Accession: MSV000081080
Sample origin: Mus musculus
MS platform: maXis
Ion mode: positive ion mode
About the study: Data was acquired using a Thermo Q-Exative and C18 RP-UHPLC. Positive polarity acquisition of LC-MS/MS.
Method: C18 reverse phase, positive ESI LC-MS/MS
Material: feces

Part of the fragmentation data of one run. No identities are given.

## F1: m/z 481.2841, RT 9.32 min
Vs (>50%): 481.284. M (5-20%): 90.014; 101.068; 131.082; 140.074; 144.939; 159.010; 174.036; 237.054; 256.270; 273.158; 279.114; 285.004; 299.196; 306.094; 309.169; 310.853; 339.100; 341.212; 343.198; 343.222; 346.240; 348.036; 357.242; 363.086; 440.229; 443.225; 471.291.

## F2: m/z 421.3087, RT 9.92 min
Vs (>50%): 421.310. S (20-50%): 146.980; 365.243; 366.249. M (5-20%): 120.043; 136.075; 147.115; 148.854; 149.024; 155.810; 178.162; 183.092; 184.901; 191.031; 193.130; 201.897; 203.048; 245.104; 256.955; 269.083; 304.847; 309.183; 321.137; 326.021; 331.225; 361.251; 368.241; 419.422.

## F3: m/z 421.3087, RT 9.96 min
Vs (>50%): 421.308. S (20-50%): 146.982; 203.045; 321.145; 365.251; 366.252. M (5-20%): 95.089; 141.054; 141.094; 147.115; 207.016; 233.152; 253.141; 271.181; 273.060; 282.162; 286.102; 309.190; 328.132; 349.150; 365.127; 365.288; 377.268; 387.299; 393.281; 418.388; 419.262; 419.376.

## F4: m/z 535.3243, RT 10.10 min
Vs (>50%): 535.323. M (5-20%): 122.059; 132.994; 157.036; 158.970; 226.118; 231.087; 233.073; 261.060; 280.859; 289.824; 317.169; 333.262; 354.119; 357.779; 359.967; 369.122; 369.268; 371.188; 391.210; 394.871; 403.334; 416.873; 421.954; 424.772; 491.229; 515.473; 533.320.

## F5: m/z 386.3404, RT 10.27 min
Vs (>50%): 386.339. M (5-20%): 83.085; 89.944; 109.104; 119.088; 125.020; 125.060; 133.063; 139.045; 145.070; 161.130; 169.092; 173.059; 200.090; 221.133; 240.075; 270.141; 279.779; 299.147; 303.308; 323.163; 326.197; 338.351; 339.163; 371.319; 382.351; 383.311; 384.211.

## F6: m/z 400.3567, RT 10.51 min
Vs (>50%): 400.355. M (5-20%): 116.072; 118.079; 123.003; 123.049; 123.080; 132.994; 161.183; 167.066; 169.161; 172.133; 179.042; 190.138; 232.097; 233.043; 233.083; 272.197; 284.258; 285.064; 285.190; 289.813; 297.104; 299.191; 331.051; 344.219; 372.368; 382.323; 398.229.

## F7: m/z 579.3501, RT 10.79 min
Vs (>50%): 579.348. M (5-20%): 132.985; 158.967; 170.042; 175.034; 226.031; 228.095; 236.075; 251.018; 253.041; 265.152; 277.032; 281.054; 299.201; 310.289; 327.224; 343.226; 349.740; 373.236; 392.229; 395.179; 415.208; 423.175; 427.160; 438.196; 493.121; 493.227; 533.286.

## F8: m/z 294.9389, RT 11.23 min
Vs (>50%): 115.963. S (20-50%): 90.975; 117.959; 119.955. M (5-20%): 86.864; 107.058; 108.043; 114.961; 116.971; 125.959; 131.089; 133.974; 135.971; 150.964; 156.080; 156.180; 158.963; 162.121; 185.965; 211.943; 213.943; 222.192; 229.959; 242.149; 247.115; 247.962; 255.081; 275.226.

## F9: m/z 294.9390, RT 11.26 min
Vs (>50%): 115.964. S (20-50%): 117.960. M (5-20%): 90.977; 97.954; 98.879; 116.969; 118.961; 119.954; 126.969; 133.975; 136.976; 139.984; 145.106; 156.958; 158.965; 159.966; 180.142; 185.965; 186.103; 202.159; 211.946; 229.957; 231.948; 235.172; 240.204; 247.964; 253.129; 254.136.

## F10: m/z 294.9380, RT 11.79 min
Vs (>50%): 115.964; 117.960. S (20-50%): 119.957; 133.976. M (5-20%): 74.936; 92.085; 114.953; 116.976; 119.060; 125.957; 128.960; 132.948; 168.172; 169.016; 179.065; 193.105; 199.073; 205.987; 210.024; 211.954; 213.942; 229.105; 229.960; 242.208; 250.124; 250.218; 256.292; 293.166.

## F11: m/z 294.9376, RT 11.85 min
Vs (>50%): 115.963; 117.959. S (20-50%): 231.955. M (5-20%): 72.079; 106.961; 112.112; 116.969; 118.965; 119.958; 123.089; 126.970; 129.944; 131.062; 133.972; 135.967; 158.989; 172.088; 184.985; 204.097; 211.946; 213.063; 213.946; 229.958; 242.137; 250.162; 254.287; 280.132; 293.240.

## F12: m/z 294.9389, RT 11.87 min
Vs (>50%): 115.964; 117.959. S (20-50%): 119.957; 133.975; 158.965. M (5-20%): 76.932; 116.970; 118.963; 120.951; 132.952; 135.971; 136.979; 137.130; 143.955; 161.023; 169.030; 172.093; 182.066; 196.084; 209.084; 210.861; 211.943; 213.955; 226.217; 229.955; 240.251; 254.290; 292.266.
